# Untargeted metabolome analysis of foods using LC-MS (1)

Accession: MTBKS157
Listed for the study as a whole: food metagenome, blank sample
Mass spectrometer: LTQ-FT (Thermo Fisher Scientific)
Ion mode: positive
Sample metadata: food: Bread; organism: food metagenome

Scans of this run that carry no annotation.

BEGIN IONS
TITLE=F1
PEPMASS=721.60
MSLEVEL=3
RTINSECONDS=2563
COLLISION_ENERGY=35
623.040 100
706.956 75
712.674 51
707.735 47
656.681 37
664.727 33
711.880 32
699.328 21
592.686 19
437.218 17
671.507 13
593.559 12
642.731 12
698.282 11
615.011 11
563.370 10
594.795 10
704.537 10
END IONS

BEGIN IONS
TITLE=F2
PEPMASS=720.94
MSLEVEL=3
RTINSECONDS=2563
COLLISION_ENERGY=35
707.003 100
671.638 75
712.064 72
656.450 67
623.129 65
664.558 38
410.110 32
698.883 30
566.517 29
537.767 24
367.212 23
501.915 22
615.039 21
647.832 19
677.549 18
703.987 17
563.381 16
538.499 16
END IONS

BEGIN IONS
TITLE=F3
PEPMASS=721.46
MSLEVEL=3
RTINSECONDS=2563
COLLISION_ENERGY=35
707.358 100
623.323 65
657.179 62
712.650 40
699.894 26
708.004 23
665.120 21
624.075 21
698.820 20
523.785 19
593.602 19
665.965 17
671.807 14
615.047 14
594.415 12
691.471 12
642.289 11
558.172 11
END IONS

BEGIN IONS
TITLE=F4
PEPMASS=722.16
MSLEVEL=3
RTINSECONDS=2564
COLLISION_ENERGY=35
707.540 100
712.376 49
713.092 37
656.811 34
623.346 31
657.574 23
665.091 23
698.862 22
624.012 14
636.268 12
704.052 11
650.510 11
622.707 10
703.163 10
592.738 10
671.645 10
558.903 9
700.035 9
END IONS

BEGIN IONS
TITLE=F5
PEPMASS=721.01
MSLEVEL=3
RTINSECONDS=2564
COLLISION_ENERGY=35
706.927 100
712.085 43
656.476 29
671.435 26
622.861 25
698.350 19
410.282 17
558.277 16
593.278 14
639.007 13
592.443 13
694.263 13
614.019 13
523.327 12
621.427 10
703.902 9
699.347 9
662.946 9
END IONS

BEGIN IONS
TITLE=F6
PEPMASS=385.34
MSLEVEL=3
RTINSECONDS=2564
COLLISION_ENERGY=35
327.668 100
197.033 10
313.920 8
116.388 8
376.779 7
115.405 5
328.538 3
END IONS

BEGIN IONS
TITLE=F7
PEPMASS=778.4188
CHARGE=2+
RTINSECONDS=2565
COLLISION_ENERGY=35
721.112 100
826.525 46
1135.740 34
730.326 27
769.529 18
573.476 17
1264.720 12
983.450 12
939.676 12
712.264 11
1136.704 11
707.108 10
1139.623 9
421.228 7
827.492 7
568.358 6
1131.700 5
617.340 5
END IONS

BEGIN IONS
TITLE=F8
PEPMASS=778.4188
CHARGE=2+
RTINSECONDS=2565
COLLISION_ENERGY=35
721.214 100
826.551 37
1135.765 31
730.383 23
827.542 16
769.554 16
1136.761 15
573.374 14
939.639 13
1139.655 11
712.284 11
983.468 10
421.133 9
731.449 8
940.708 8
633.054 7
722.211 7
1140.661 7
END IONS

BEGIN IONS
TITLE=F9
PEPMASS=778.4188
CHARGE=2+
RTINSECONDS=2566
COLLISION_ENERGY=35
721.563 100
720.956 88
826.543 63
1135.734 49
1136.765 38
730.382 32
769.545 28
827.509 28
573.390 25
939.689 17
983.487 17
421.204 16
731.400 16
633.212 14
712.599 14
1139.630 14
770.467 11
1264.725 11
END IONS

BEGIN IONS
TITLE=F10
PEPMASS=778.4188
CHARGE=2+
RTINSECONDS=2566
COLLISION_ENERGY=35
722.125 100
721.422 70
827.571 36
1136.808 35
1137.723 31
826.524 23
828.578 22
731.393 20
770.602 19
573.401 18
1135.963 15
984.459 14
940.666 14
730.404 13
761.807 13
421.148 11
707.697 10
769.622 10
END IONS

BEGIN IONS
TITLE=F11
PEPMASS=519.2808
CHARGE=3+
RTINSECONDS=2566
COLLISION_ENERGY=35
721.027 100
413.793 15
385.383 15
730.477 11
787.343 10
617.298 8
769.566 8
570.388 8
394.222 8
470.326 5
711.619 4
826.485 4
END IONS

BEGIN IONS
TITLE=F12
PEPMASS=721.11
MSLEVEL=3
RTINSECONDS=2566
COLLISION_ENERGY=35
706.986 100
656.881 63
712.135 60
622.941 57
672.500 44
626.689 43
704.050 41
559.171 33
495.050 27
599.314 25
593.461 25
671.394 25
614.953 23
607.988 22
600.937 20
467.449 19
468.115 19
663.575 19
END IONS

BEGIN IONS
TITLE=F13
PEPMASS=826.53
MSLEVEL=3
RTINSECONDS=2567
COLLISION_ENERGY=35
729.490 100
809.486 55
808.584 52
666.302 42
410.324 41
711.458 38
694.495 30
767.628 30
791.583 17
573.362 16
683.671 12
792.282 10
672.564 10
556.297 10
552.657 8
351.331 7
746.635 6
274.491 6
END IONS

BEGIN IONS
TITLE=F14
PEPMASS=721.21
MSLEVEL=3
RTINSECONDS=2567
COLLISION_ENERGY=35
707.141 100
712.521 52
623.472 40
671.267 27
698.832 23
615.256 22
656.473 21
677.606 17
563.379 17
691.634 14
590.913 14
542.113 14
566.757 14
622.778 13
601.478 13
665.231 12
614.357 9
667.899 9
END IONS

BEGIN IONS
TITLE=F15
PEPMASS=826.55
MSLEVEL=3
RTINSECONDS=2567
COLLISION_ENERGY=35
729.580 100
809.472 54
694.566 54
808.624 50
711.462 40
410.308 32
573.478 28
667.463 16
669.434 14
666.148 12
695.337 10
666.767 9
730.470 8
781.626 8
791.588 8
792.461 8
712.258 7
556.228 7
END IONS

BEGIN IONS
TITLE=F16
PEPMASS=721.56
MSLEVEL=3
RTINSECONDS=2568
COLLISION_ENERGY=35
707.039 100
712.426 67
622.832 64
664.759 43
656.603 41
699.521 31
671.420 29
614.759 25
708.052 19
691.559 17
669.469 15
648.248 14
704.507 14
420.975 12
523.848 12
713.413 12
698.431 12
593.161 12
END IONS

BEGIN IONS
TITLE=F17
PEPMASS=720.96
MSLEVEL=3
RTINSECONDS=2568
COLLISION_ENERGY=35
707.060 100
664.656 32
623.007 32
656.249 26
698.738 25
657.122 21
671.386 18
707.945 16
712.051 16
523.457 13
615.108 13
592.459 12
510.865 12
570.482 12
621.838 11
703.674 10
662.916 10
535.525 9
END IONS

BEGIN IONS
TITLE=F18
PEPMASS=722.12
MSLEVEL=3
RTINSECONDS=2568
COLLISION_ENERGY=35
708.063 100
623.656 79
657.409 51
712.322 40
707.381 33
704.328 29
464.925 25
665.612 24
643.221 24
699.601 21
550.324 20
593.086 19
649.240 18
421.180 17
713.163 15
640.030 13
705.503 13
411.308 13
END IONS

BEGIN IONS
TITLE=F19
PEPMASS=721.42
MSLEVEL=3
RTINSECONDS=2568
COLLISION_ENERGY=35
664.894 100
707.335 91
708.084 83
623.469 75
558.606 53
656.382 52
616.015 51
703.624 50
657.040 43
712.799 38
422.246 36
704.465 36
648.305 35
624.203 35
692.501 31
647.664 30
650.887 30
258.150 29
END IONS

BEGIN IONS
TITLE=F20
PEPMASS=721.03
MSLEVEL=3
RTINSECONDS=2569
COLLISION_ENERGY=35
706.960 100
622.994 71
656.173 44
698.250 26
558.281 26
711.765 18
665.501 14
677.448 14
523.488 13
671.457 12
712.445 12
650.053 11
367.420 11
614.844 9
437.225 8
664.633 8
567.521 8
578.396 8
END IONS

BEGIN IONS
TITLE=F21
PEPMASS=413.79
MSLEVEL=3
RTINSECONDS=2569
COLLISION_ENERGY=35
356.355 100
225.253 31
254.278 27
385.273 24
361.650 16
335.430 8
END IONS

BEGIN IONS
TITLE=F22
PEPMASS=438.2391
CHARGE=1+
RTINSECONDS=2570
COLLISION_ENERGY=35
204.076 100
292.293 67
421.315 46
420.356 19
147.047 12
275.275 11
274.238 9
218.143 8
318.246 5
203.172 4
221.073 3
END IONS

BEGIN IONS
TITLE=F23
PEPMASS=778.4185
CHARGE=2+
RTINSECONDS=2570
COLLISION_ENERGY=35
721.612 100
1136.779 29
827.559 27
826.563 22
1137.684 14
730.367 14
731.433 13
770.592 13
1135.917 13
722.479 12
707.772 12
828.561 12
769.487 11
940.668 11
573.386 10
633.480 9
984.537 9
712.596 8
END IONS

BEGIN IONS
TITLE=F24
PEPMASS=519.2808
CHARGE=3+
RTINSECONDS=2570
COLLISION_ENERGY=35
721.131 100
385.442 19
414.020 16
570.478 13
470.442 10
769.485 10
730.411 9
617.236 7
787.320 7
394.129 6
417.260 4
722.129 4
770.602 3
826.480 3
END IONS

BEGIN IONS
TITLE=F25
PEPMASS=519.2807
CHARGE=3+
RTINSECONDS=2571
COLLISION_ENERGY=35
721.029 100
385.387 25
470.386 12
787.313 12
730.391 12
769.508 10
413.783 10
570.473 8
617.188 8
394.246 6
417.242 5
573.492 4
722.305 4
826.433 4
711.848 3
END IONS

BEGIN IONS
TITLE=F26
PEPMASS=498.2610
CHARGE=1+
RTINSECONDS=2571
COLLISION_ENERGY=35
322.277 100
234.182 75
481.360 24
480.370 13
177.071 12
305.171 10
304.224 7
248.212 7
348.237 6
233.124 4
347.347 3
251.187 3
END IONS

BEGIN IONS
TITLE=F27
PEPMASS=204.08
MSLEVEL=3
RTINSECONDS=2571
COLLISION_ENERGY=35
146.905 100
END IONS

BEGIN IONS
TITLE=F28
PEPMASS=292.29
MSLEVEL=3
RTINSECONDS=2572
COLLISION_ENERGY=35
275.173 100
204.035 20
218.181 18
221.107 15
235.170 5
END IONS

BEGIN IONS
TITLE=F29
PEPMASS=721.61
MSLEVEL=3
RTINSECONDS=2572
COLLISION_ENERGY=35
707.591 100
622.974 31
712.697 27
558.807 24
543.044 16
699.467 14
698.442 14
704.104 13
623.946 11
656.544 11
627.162 10
691.581 8
650.249 8
675.369 8
510.720 8
436.335 8
489.517 8
593.114 7
END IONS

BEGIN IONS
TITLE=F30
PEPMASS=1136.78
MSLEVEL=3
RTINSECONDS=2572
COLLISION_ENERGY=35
1021.699 100
1119.349 58
1039.803 46
581.454 34
1040.807 29
695.183 28
1107.703 20
473.214 18
1004.662 17
394.092 15
977.005 12
826.834 11
928.806 11
422.433 11
1038.866 10
719.427 10
720.884 8
770.640 8
END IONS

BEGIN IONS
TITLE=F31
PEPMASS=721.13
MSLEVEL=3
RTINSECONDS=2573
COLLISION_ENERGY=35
707.114 100
712.095 33
622.828 28
657.095 28
671.500 26
656.316 24
664.942 19
698.376 17
523.312 11
699.084 11
511.019 10
594.749 10
592.412 10
650.041 9
564.518 9
642.672 9
566.519 7
614.544 7
END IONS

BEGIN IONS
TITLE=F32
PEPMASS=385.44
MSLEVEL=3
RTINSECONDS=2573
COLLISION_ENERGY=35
328.043 100
353.485 18
371.833 11
277.926 11
313.693 6
END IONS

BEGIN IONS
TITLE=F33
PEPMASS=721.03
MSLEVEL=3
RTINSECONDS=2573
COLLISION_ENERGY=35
707.250 100
712.149 49
703.315 29
656.576 28
421.115 28
671.365 26
622.957 20
600.503 16
217.285 15
698.479 15
699.911 11
607.359 11
563.272 11
263.225 11
254.191 10
612.513 10
711.004 10
655.310 10
END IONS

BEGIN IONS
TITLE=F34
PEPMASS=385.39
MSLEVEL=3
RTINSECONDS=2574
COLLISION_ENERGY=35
327.805 100
328.769 52
336.834 34
357.199 31
200.658 10
END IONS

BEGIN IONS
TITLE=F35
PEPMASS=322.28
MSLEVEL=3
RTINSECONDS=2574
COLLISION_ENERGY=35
305.192 100
251.198 44
234.221 31
248.218 21
304.279 16
265.142 8
176.942 7
206.150 4
171.935 3
END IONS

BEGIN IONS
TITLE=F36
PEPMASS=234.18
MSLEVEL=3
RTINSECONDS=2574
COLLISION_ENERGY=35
177.074 100
176.022 8
END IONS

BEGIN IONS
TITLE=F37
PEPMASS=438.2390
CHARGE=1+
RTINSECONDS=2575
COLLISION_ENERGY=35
204.013 100
292.227 67
421.339 34
420.325 19
147.070 13
275.225 9
218.122 7
318.292 4
221.119 3
END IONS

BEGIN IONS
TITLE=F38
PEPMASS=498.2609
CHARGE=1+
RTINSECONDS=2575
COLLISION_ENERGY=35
234.055 100
322.303 97
481.366 42
480.386 34
305.218 25
248.032 11
304.153 10
177.010 6
251.157 6
482.442 5
END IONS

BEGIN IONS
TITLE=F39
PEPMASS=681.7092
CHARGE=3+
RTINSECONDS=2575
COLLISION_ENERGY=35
808.268 100
772.679 42
864.771 36
664.396 25
670.561 17
1933.025 17
1981.233 17
644.321 16
809.050 15
915.354 15
669.811 14
1983.609 12
627.072 11
610.847 10
665.261 10
298.080 10
411.161 9
638.418 9
END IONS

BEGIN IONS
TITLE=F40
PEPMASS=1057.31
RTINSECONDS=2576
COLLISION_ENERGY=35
1042.094 100
994.553 81
974.806 78
1039.689 70
797.925 63
1018.348 58
1029.842 58
1030.658 37
1000.100 33
805.325 32
865.052 31
1027.608 29
984.674 29
995.409 28
1026.330 27
699.948 27
926.621 26
957.234 24
END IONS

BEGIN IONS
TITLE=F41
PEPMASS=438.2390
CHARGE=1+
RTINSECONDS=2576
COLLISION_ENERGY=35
204.113 100
292.310 69
421.309 46
205.169 19
420.328 17
275.268 14
293.352 13
147.016 13
422.346 12
218.105 9
274.164 8
318.278 6
221.042 4
END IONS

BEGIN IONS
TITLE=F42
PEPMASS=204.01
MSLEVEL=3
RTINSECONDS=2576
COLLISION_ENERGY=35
147.006 100
END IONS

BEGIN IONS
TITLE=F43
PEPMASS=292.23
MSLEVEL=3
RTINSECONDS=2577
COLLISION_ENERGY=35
275.317 100
204.213 27
221.160 25
218.172 18
274.662 9
235.161 5
END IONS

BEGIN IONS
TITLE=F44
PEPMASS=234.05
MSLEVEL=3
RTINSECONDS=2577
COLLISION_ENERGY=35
177.047 100
END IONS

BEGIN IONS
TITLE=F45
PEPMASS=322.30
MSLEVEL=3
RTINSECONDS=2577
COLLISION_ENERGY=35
305.228 100
251.107 23
234.213 18
248.231 13
155.085 10
265.333 7
304.409 6
177.049 6
171.900 6
157.115 4
END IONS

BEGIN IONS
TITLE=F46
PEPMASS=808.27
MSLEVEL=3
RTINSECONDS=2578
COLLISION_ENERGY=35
664.660 100
734.879 13
655.803 6
591.372 5
786.398 5
725.699 4
799.712 4
642.486 4
768.605 4
648.514 4
778.034 4
790.620 3
END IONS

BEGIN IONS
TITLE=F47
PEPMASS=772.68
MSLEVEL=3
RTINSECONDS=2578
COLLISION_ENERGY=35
664.627 100
665.341 4
END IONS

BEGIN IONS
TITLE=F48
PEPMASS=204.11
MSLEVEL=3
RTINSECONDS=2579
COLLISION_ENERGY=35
146.950 100
END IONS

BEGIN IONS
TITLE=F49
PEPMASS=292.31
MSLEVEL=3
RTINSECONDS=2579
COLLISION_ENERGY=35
275.175 100
204.076 24
221.147 16
276.304 13
218.197 13
235.198 6
155.191 6
274.180 3
END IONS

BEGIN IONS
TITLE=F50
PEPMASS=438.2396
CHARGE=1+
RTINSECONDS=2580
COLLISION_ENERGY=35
204.097 100
292.243 64
421.406 35
420.494 17
146.958 15
218.153 11
275.312 10
274.215 7
318.248 4
221.127 3
END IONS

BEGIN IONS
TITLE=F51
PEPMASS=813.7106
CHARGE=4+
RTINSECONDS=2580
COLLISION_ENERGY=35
1963.659 100
1980.332 74
1995.694 5
1953.588 5
1979.409 4
1906.187 4
1957.887 4
END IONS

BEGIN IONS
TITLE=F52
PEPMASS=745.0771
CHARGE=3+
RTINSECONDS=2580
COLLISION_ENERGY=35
1966.435 100
1996.352 56
728.802 50
1968.141 42
1953.172 35
1932.890 32
1972.698 32
1977.463 29
1860.988 26
1421.315 22
1917.970 21
1985.358 19
843.046 18
687.322 18
736.487 17
1956.861 17
1939.915 17
948.558 15
END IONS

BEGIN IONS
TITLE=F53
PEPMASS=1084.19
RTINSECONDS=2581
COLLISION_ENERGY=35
1065.623 100
767.878 75
931.173 57
964.661 54
1003.511 52
1033.321 48
728.822 44
1035.155 42
984.632 41
864.569 39
825.338 38
954.554 36
1015.011 35
966.983 35
863.808 27
493.559 27
1031.018 25
932.261 23
END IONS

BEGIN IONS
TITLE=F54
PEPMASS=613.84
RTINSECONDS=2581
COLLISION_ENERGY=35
586.409 100
581.059 67
564.666 57
556.306 53
552.111 48
595.015 47
596.310 44
597.759 44
539.724 40
336.888 40
604.789 38
584.798 35
512.581 33
470.162 32
587.215 32
573.407 32
571.550 32
599.723 32
END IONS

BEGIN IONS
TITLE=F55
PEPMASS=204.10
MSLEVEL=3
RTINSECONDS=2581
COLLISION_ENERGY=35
146.943 100
END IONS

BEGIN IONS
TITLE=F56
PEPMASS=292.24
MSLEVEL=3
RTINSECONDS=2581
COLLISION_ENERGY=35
275.199 100
221.080 15
218.152 12
204.141 10
274.237 5
155.096 4
146.887 4
235.118 4
145.776 3
END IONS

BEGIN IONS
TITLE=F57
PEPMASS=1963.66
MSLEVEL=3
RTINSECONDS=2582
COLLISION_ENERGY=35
1877.300 100
1951.071 75
1903.972 72
1934.492 35
1940.282 33
1901.634 26
1919.461 22
1887.251 16
1845.785 14
1946.741 10
1959.532 5
1676.014 4
1944.752 3
1923.640 3
END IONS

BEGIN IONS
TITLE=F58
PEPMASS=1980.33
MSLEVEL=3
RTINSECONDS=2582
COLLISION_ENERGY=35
1941.407 100
1917.740 41
1772.894 20
1807.183 19
1951.855 13
1954.087 12
1944.789 12
1940.623 12
1762.211 8
1949.395 6
1790.725 6
1960.458 6
1865.062 5
1935.519 4
1975.428 4
1967.030 4
1860.980 3
1921.059 3
END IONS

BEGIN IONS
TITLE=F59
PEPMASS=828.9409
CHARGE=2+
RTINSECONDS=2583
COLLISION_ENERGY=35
886.452 100
999.518 96
772.444 83
683.695 66
1365.650 62
887.429 43
1000.581 42
811.644 40
1366.668 39
771.391 32
1098.577 32
658.376 26
885.397 24
1099.666 21
773.409 20
1308.588 19
868.587 19
478.148 16
END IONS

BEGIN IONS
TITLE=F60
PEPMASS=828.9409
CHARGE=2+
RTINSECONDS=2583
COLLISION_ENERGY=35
999.536 100
886.538 93
772.470 68
1365.645 63
683.522 44
1098.577 35
811.464 34
771.410 30
868.399 19
658.350 19
478.263 17
1283.568 16
292.188 15
1308.803 15
654.932 14
753.522 14
1000.505 14
1510.523 14
END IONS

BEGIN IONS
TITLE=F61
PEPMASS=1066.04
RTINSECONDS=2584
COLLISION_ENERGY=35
1039.084 100
1050.862 85
1043.732 65
993.375 62
937.291 59
945.147 57
983.912 54
1034.743 53
1048.403 49
921.092 44
1047.450 40
823.691 39
1000.411 36
868.482 33
815.041 33
1051.991 32
1053.528 29
639.519 28
END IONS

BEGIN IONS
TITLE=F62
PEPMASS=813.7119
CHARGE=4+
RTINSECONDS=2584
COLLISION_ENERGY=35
1988.504 100
1943.590 24
780.740 20
1971.204 13
752.664 13
1890.178 10
1003.093 9
1981.557 8
1963.699 6
1862.198 5
1960.354 4
715.672 3
1856.882 3
END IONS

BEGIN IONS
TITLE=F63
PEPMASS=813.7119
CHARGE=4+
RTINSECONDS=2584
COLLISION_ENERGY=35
1941.093 100
1941.902 79
1988.490 70
1898.881 58
1911.368 56
1973.861 39
1921.884 29
1967.203 28
1952.569 26
1999.957 26
1979.235 25
1993.726 25
1903.153 20
875.249 20
1975.124 20
1990.274 19
1068.184 18
1977.340 16
END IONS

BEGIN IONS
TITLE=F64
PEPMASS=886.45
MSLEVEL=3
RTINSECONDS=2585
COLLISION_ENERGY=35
869.426 100
868.484 60
740.400 19
675.245 18
489.315 11
772.713 10
608.670 9
723.358 8
706.292 7
758.031 6
430.361 5
624.369 5
325.078 5
592.302 5
641.391 4
527.290 4
480.017 4
741.728 4
END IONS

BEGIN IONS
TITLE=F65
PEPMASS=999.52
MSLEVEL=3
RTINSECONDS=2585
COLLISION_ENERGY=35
772.445 100
853.376 27
754.657 21
455.411 16
836.472 16
598.581 14
527.345 11
736.677 8
496.339 8
626.227 8
981.277 7
755.403 6
791.229 6
609.462 6
720.460 6
374.198 5
723.482 5
563.301 5
END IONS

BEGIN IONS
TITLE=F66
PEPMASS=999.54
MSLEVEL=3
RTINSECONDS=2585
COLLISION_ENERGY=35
772.386 100
626.294 49
853.279 29
836.591 25
608.393 17
755.024 14
513.548 12
529.465 12
511.353 11
399.309 11
753.992 11
854.005 11
495.510 11
307.347 10
395.103 9
808.523 9
634.407 9
509.492 9
END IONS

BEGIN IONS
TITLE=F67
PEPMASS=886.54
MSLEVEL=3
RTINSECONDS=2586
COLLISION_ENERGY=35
869.551 100
868.474 68
675.488 44
712.323 19
740.433 18
723.501 16
489.353 13
624.204 13
513.247 11
772.510 10
626.305 7
705.695 7
850.939 7
381.399 6
430.334 5
399.479 5
722.467 4
526.280 4
END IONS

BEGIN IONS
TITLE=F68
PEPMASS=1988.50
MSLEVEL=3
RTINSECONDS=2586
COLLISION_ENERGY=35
1974.337 100
1970.778 44
1906.318 39
1984.962 20
1940.226 16
1964.548 14
1882.613 11
1917.351 11
1910.102 10
1929.284 8
1962.387 7
1947.474 6
1908.604 6
1961.171 5
1938.823 5
1840.460 5
1975.526 5
1858.277 4
END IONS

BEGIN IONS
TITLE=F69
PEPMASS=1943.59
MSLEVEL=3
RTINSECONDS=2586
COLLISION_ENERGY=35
1874.872 100
1920.698 72
1820.997 55
1907.889 42
1910.475 40
1884.963 30
1940.924 21
1845.823 15
1927.418 14
1934.181 13
869.973 9
1805.605 9
1922.452 9
1933.371 8
1470.238 8
1879.393 8
1683.818 8
1938.226 7
END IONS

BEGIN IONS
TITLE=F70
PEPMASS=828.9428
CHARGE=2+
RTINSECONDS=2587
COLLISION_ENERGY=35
886.508 100
999.564 93
772.474 74
1365.737 74
683.525 54
1098.595 47
811.563 44
771.466 27
658.392 23
1308.769 20
868.444 17
1283.640 17
885.446 16
1000.637 14
1510.677 14
478.224 11
754.532 10
1099.712 10
END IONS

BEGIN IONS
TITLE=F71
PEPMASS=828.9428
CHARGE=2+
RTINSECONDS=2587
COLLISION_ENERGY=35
999.543 100
772.509 82
886.560 78
1365.715 52
1098.627 46
1366.724 44
811.731 43
1000.578 40
683.466 35
887.543 29
684.092 25
771.354 24
885.535 23
773.423 19
1283.521 17
1308.658 15
658.357 15
868.429 15
END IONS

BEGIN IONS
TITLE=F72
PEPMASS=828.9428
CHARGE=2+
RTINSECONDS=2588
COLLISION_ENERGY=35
999.541 100
886.482 98
772.435 85
1000.521 58
1366.723 55
1365.700 52
887.567 45
773.503 40
812.261 35
684.132 34
1098.610 34
811.442 33
658.333 27
771.409 25
683.453 23
1099.605 21
868.489 19
885.426 19
END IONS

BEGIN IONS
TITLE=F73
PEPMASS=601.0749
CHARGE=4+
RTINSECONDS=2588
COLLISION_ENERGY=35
643.738 100
713.505 46
719.294 35
693.505 31
676.649 30
1980.778 29
964.745 28
743.336 22
694.139 21
637.551 19
793.820 17
474.239 14
1983.617 14
1956.520 12
658.137 12
670.575 12
499.904 12
1914.815 12
END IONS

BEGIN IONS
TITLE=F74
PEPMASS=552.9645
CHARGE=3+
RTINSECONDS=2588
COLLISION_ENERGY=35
772.479 100
658.377 90
443.611 56
386.761 52
886.463 42
771.378 33
500.284 28
675.078 24
755.845 23
885.442 21
538.128 18
541.603 17
386.143 16
659.472 15
841.443 15
773.517 15
435.260 14
697.703 13
END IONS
